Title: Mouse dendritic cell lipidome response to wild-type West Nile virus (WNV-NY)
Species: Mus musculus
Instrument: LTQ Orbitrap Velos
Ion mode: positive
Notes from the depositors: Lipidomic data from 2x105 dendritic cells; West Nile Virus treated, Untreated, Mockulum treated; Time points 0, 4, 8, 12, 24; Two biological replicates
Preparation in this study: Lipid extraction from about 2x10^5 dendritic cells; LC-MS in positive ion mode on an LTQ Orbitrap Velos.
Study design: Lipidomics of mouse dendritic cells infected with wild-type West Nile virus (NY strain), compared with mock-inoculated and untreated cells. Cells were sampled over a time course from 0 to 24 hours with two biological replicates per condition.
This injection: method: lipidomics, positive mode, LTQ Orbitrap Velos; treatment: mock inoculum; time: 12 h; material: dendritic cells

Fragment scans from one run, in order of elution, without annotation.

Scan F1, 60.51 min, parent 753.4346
736.5217 36; 735.7246 62; 734.7567 11; 718.4917 8; 693.4613 4; 672.3180 5; 612.5873 71; 611.5415 9; 598.5944 5; 393.3195 71; 392.3014 89; 391.3341 20; 390.2840 28; 389.2899 12; 379.3647 100; 365.2515 31; 364.2648 42; 363.3582 6; 362.2504 25; 361.3259 57; 339.9759 26; 184.0085 16

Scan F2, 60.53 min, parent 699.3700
682.4772 100; 681.7110 28; 680.7221 5; 519.5629 6; 446.9946 5; 429.4424 20; 357.3500 12; 342.0921 15; 340.1251 15; 325.3423 32; 324.3160 16

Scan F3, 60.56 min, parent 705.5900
687.5759 18; 185.9669 12; 184.9875 28; 183.9922 100

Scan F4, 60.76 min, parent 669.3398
652.3344 100; 651.6848 24; 650.6171 5; 640.4539 8; 639.4306 4; 624.3603 8; 339.9492 34; 295.2593 91; 277.3104 15

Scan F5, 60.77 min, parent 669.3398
652.2395 100; 651.0756 11; 640.3142 6; 624.3716 4; 339.9698 28; 295.2838 73; 277.2693 10

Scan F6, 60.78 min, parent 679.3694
662.3427 36; 661.5324 100; 660.8633 13; 651.1764 7; 649.5686 6; 643.6970 11; 624.2305 5; 623.4247 35; 622.7435 8; 621.6664 15; 607.5492 23; 605.4688 8; 581.4283 5; 567.4824 5; 563.5459 4; 507.5028 7; 473.3754 6; 451.5007 8; 423.6815 4; 398.3093 5; 371.3895 5; 323.3622 13; 322.0964 17; 311.1938 5; 255.3128 4; 227.1821 5; 185.0510 5; 184.0530 25

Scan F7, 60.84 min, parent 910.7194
893.7056 22; 892.7733 56; 876.1971 14; 865.4962 42; 854.5717 74; 828.7455 21; 781.8152 22; 778.9055 28; 774.3916 28; 762.7212 15; 749.8342 23; 704.5762 16; 698.5858 16; 655.6501 84; 650.6704 100; 635.5552 17; 628.6051 24; 618.5010 31; 609.5903 61; 581.4944 15; 561.3781 14; 506.7106 14; 496.2028 15; 404.8232 14; 334.1417 26; 312.1730 26; 311.2939 42; 283.1170 21

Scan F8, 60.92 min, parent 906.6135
889.9824 26; 889.1266 79; 871.4900 37; 864.7845 15; 861.5847 61; 850.4771 16; 824.4613 14; 805.3761 33; 735.8737 14; 724.6960 23; 713.0189 24; 700.4514 30; 651.6340 100; 650.5887 15; 647.5011 15; 639.4340 13; 622.4517 16; 605.6994 28; 521.8470 14; 507.8227 13; 497.9675 14; 490.5176 14; 460.2965 14; 429.1454 18; 376.1831 18; 336.3443 13; 269.9152 34; 184.0846 40

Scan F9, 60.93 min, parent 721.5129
713.0024 6; 703.6283 21; 679.6768 7; 665.4524 6; 661.6136 5; 581.8237 6; 580.5402 12; 465.5345 8; 386.3551 8; 370.9985 34; 336.3184 11; 185.9868 15; 185.0076 21; 184.0363 100

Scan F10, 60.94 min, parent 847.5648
830.7007 16; 829.8141 100; 829.0093 32; 815.5216 65; 791.4856 24; 788.7751 15; 787.8235 17; 770.6506 13; 766.4766 15; 724.5930 13; 706.6703 15; 662.1985 17; 661.0095 16; 641.3445 31; 637.4018 42; 623.6403 14; 613.6940 14; 610.6460 13; 608.7506 21; 580.7890 18; 576.4717 15; 564.8811 23; 491.1457 16; 489.2495 16; 339.3915 14; 311.3229 17; 184.0614 23; 182.1557 16

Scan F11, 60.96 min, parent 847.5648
830.6812 80; 829.6870 100; 828.8237 32; 816.6533 11; 815.5828 39; 812.6964 31; 792.5802 20; 791.5782 45; 790.7920 26; 789.5857 38; 788.5233 11; 770.4938 16; 718.6051 12; 706.6624 24; 662.5553 23; 642.4121 24; 641.3025 40; 637.4329 76; 613.6273 29; 610.6274 14; 577.5632 13; 566.5625 14; 563.4806 13; 541.2032 13; 507.4937 15; 439.1875 14; 390.7647 14; 184.1483 33

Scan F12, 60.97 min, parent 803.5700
786.5822 52; 785.7971 40; 784.8678 6; 755.5360 6; 747.5100 9; 745.5350 17; 744.5004 16; 730.3871 22; 662.6445 5; 562.4205 5; 391.3581 10; 390.4333 5; 221.1702 20; 220.1676 77; 219.1590 100; 204.1077 6; 203.0893 8; 184.0566 26

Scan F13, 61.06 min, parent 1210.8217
1192.8419 7; 1175.6682 15; 1119.6794 20; 1101.8286 25; 1063.5968 73; 1045.6953 59; 1007.5992 100; 1006.7140 16; 989.6046 59; 969.5326 13; 968.2954 7; 951.4940 24; 913.6082 8; 912.9015 6; 899.5686 18; 897.6422 23; 895.3612 22; 843.5432 7; 841.5789 25; 839.4487 20; 801.4001 6; 787.6188 7; 785.5625 14; 783.3221 12; 745.2806 9; 731.4999 7; 689.3853 8; 259.1461 16

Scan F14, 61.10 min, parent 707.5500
651.3894 33; 184.9823 18; 184.0252 100

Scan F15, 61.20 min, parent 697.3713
680.1687 100; 679.0182 10; 491.3945 6; 362.3222 23; 361.3478 13; 340.0366 26; 337.2346 28; 336.2330 42; 323.2929 86; 305.3452 20

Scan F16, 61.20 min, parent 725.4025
666.4882 49; 542.4951 100; 362.2799 14; 361.2763 10; 340.0084 7; 311.2968 19; 146.9829 18; 109.1019 5; 95.0864 5

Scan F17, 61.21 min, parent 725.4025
708.3361 13; 707.5210 10; 666.5007 100; 365.2203 17; 364.2562 22; 362.2447 6; 361.1892 5; 351.3000 26; 339.9719 7; 333.3330 7; 311.3317 4

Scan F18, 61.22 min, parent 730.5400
712.6736 6; 671.5891 5; 589.6051 5; 392.3003 11; 367.3080 5; 364.3228 12; 184.0523 100

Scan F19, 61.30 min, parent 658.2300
313.0980 5; 311.1009 6; 239.0779 38; 238.0819 30; 237.0814 100; 163.0618 7

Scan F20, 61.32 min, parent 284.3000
267.2403 100; 266.2132 46; 256.2764 13; 249.2140 48; 248.2394 23; 214.1445 5; 158.1882 8; 102.1331 4; 88.0197 4

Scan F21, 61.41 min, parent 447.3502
307.1831 36; 289.1534 100; 149.0563 10; 141.1067 74; 99.0940 19; 85.0900 25

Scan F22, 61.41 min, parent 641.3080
624.1648 100; 622.6550 5; 339.9879 24; 267.2155 54

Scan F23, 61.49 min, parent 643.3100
626.2222 100; 624.7332 7; 342.0302 15; 341.0552 4; 340.1025 5; 269.2767 9; 268.2349 13; 267.2430 28

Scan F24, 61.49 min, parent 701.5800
645.3146 5; 585.3583 5; 573.8895 4; 518.9816 5; 483.0487 5; 463.5482 5; 361.0466 6; 359.0013 5; 356.0468 5; 311.2971 8; 290.6859 5; 268.6983 5; 252.2601 5; 244.0755 4; 185.1986 5; 184.0745 100; 106.9974 10; 105.0012 30; 97.9522 4

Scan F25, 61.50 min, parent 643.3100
626.1489 100; 624.7440 9; 341.9782 13; 340.0528 10; 269.2466 15; 268.2336 15; 267.2026 29

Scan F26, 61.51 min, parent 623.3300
567.2790 6; 417.7797 5; 417.1277 100; 361.1165 16

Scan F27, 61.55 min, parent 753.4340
736.4790 29; 735.8657 37; 734.9966 8; 718.3135 5; 695.6049 16; 694.6526 12; 613.2603 4; 612.5741 95; 611.6124 10; 393.3794 21; 392.4048 27; 391.3954 11; 390.3502 21; 389.2528 9; 379.3631 100; 365.2704 16; 364.3217 21; 362.3268 6; 361.3746 43; 340.0884 21; 184.1141 7

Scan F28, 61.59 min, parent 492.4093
474.4653 27; 447.3094 100; 282.2397 65; 265.2274 5; 264.2396 7; 236.1759 8; 228.1780 35

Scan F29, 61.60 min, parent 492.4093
474.5252 31; 447.4074 100; 446.5355 5; 282.2614 71; 265.2571 7; 264.2891 6; 236.2238 7; 228.2548 41

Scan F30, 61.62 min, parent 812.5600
794.6737 5; 671.6953 7; 627.5571 100; 184.9999 11; 183.9753 96

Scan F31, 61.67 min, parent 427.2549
427.2551 100; 363.1508 2; 347.1557 6; 345.1741 1; 297.0669 5; 295.0876 5; 281.0717 12; 279.0926 10; 279.0562 5; 277.0768 2; 265.0766 15; 263.0610 6; 261.0819 1; 247.0659 2; 229.0034 15; 214.9877 3; 213.0083 6; 210.9927 7; 198.9926 2; 197.0134 6; 196.9770 1; 194.9977 5; 180.9819 1; 179.0021 1

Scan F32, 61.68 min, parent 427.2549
411.2190 4; 347.1490 4; 345.0770 6; 329.8507 4; 329.1274 100; 279.0325 4; 263.1394 8; 261.0479 95; 247.0633 97; 194.9289 8; 179.0114 65; 164.9894 6

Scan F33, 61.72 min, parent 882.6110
865.7488 7; 864.6378 7; 847.7632 9; 826.7479 4; 627.5750 17; 626.7480 5; 184.0314 100

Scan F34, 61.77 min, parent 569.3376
489.2376 19; 487.2223 36; 471.2268 17; 421.1404 7; 419.1595 9; 407.1589 29; 405.1432 100; 389.1482 24; 339.0602 16; 337.0799 16; 325.0802 13; 323.0645 68; 321.0486 7; 307.0695 9; 256.9807 7; 255.0014 5; 254.9650 4; 240.9854 11; 238.9688 5

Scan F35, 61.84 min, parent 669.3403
652.3400 100; 651.6664 25; 650.5421 6; 624.4477 5; 545.5075 5; 339.9368 25; 295.2177 75; 277.2689 11

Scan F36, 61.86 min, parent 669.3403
652.3412 100; 651.5334 21; 650.4800 5; 624.3459 4; 545.6356 7; 340.0015 31; 295.2602 80; 277.2500 11

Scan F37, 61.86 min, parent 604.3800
586.8416 5; 575.3379 13; 549.2258 54; 493.1914 69; 485.3927 5; 437.1870 14; 399.1709 13; 353.1741 15; 343.0826 17; 335.1370 36; 297.0670 37; 279.0350 100; 241.0222 25; 225.0732 5; 222.9755 24; 159.0776 5

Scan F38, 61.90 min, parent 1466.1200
1407.1511 9; 917.6714 4; 916.6830 6; 748.5885 14; 747.6279 15; 746.5895 11; 734.5996 72; 733.6338 100; 732.6011 65; 706.6565 4

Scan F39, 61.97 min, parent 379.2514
379.2516 51; 329.1989 100; 327.1835 10; 311.1882 67; 277.1310 17; 275.1152 6; 261.1358 68; 259.1202 49; 243.1252 24; 209.0677 5; 193.0727 10; 191.0570 5

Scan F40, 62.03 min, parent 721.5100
703.6410 8; 597.5740 10; 580.6213 6; 397.3452 5; 370.9910 5; 308.2513 11; 307.2916 10; 184.9453 20; 183.9994 100

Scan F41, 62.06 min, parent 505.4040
488.3684 34; 487.4788 100; 477.6837 4; 474.3195 4; 469.5258 9; 451.4987 27; 450.3158 6; 449.4270 24; 433.4597 28; 417.4513 7; 415.7331 6; 283.1174 5

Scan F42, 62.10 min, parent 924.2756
908.2520 18; 906.9858 100; 893.5109 20; 892.7290 33; 889.3955 89; 887.5753 25; 877.9132 11; 859.2937 16; 853.6746 19; 799.1492 15; 792.2179 13; 698.7808 26; 670.1182 13; 647.6073 12; 632.5039 21; 619.6912 18; 564.4808 16; 543.0663 19; 503.1276 12; 447.0933 13; 445.1986 12; 443.5150 16; 440.2564 13; 429.1880 99; 355.1162 27; 311.3600 96; 271.1489 14; 227.1820 14

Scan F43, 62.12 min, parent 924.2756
906.9318 13; 906.1245 29; 904.6427 15; 892.3486 17; 889.2797 81; 868.6765 34; 851.7059 13; 828.6838 13; 754.7220 15; 752.8241 33; 742.7732 34; 718.9506 17; 667.2243 14; 653.7803 23; 642.6683 13; 626.7258 23; 558.5135 18; 553.5554 15; 477.0849 17; 473.3072 19; 467.4058 13; 433.6591 17; 429.2940 62; 390.3867 13; 389.1963 14; 371.2470 50; 355.2156 16; 311.2606 100

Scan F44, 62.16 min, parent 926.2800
909.7251 9; 891.2482 100; 881.8785 9; 866.6025 39; 852.2970 17; 844.7649 8; 837.8285 19; 789.1483 11; 715.0820 10; 699.7317 16; 663.6987 38; 646.8909 17; 629.4459 8; 558.5736 23; 449.2259 8; 447.2512 10; 445.6801 16; 431.3667 23; 429.0851 6; 373.1051 9; 371.3627 10; 356.2763 10; 355.2416 17; 341.1032 12; 287.2748 18; 283.2787 21; 237.2248 42; 228.2488 7

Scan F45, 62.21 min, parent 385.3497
367.3592 100; 329.1887 4; 303.2847 7; 285.2543 10; 259.2404 5; 255.2156 7; 231.2058 6; 219.2167 5; 217.1730 5; 215.1816 4; 205.2283 5; 203.2474 6; 201.2105 4; 191.1803 4; 189.1917 4; 177.1774 5; 159.0697 14; 135.0655 5

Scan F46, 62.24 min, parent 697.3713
680.2222 91; 678.7737 10; 340.0016 31; 323.3400 100; 305.3489 17

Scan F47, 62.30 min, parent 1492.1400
1433.1926 8; 943.6377 7; 942.6223 8; 916.7482 4; 915.6600 4; 774.6334 13; 773.7100 10; 772.6757 11; 760.6024 100; 759.6155 82; 758.5958 52; 748.6427 7; 747.6537 16; 746.6384 8; 734.5836 45; 733.6064 73; 732.5757 93

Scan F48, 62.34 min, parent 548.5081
531.4982 24; 530.5711 23; 475.3745 100; 419.3352 7; 284.3217 12

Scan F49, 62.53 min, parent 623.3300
567.3170 6; 417.1768 100; 361.1064 15

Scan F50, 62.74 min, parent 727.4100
710.4043 100; 709.3644 41; 707.8727 13; 586.7469 9; 366.3635 9; 365.3521 15; 364.2877 18; 363.3482 9; 353.4294 63; 351.3629 98; 342.0603 29; 340.1011 9; 334.3484 4; 151.1018 4

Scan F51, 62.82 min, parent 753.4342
736.6025 33; 735.8224 35; 735.0898 15; 718.3292 5; 693.7874 5; 612.6079 36; 611.6609 5; 393.2687 22; 392.2842 27; 391.3092 9; 390.3220 20; 389.2912 8; 379.3537 100; 365.2272 24; 364.2281 26; 363.3474 4; 362.2576 8; 361.3506 50; 339.9657 23; 183.9991 6
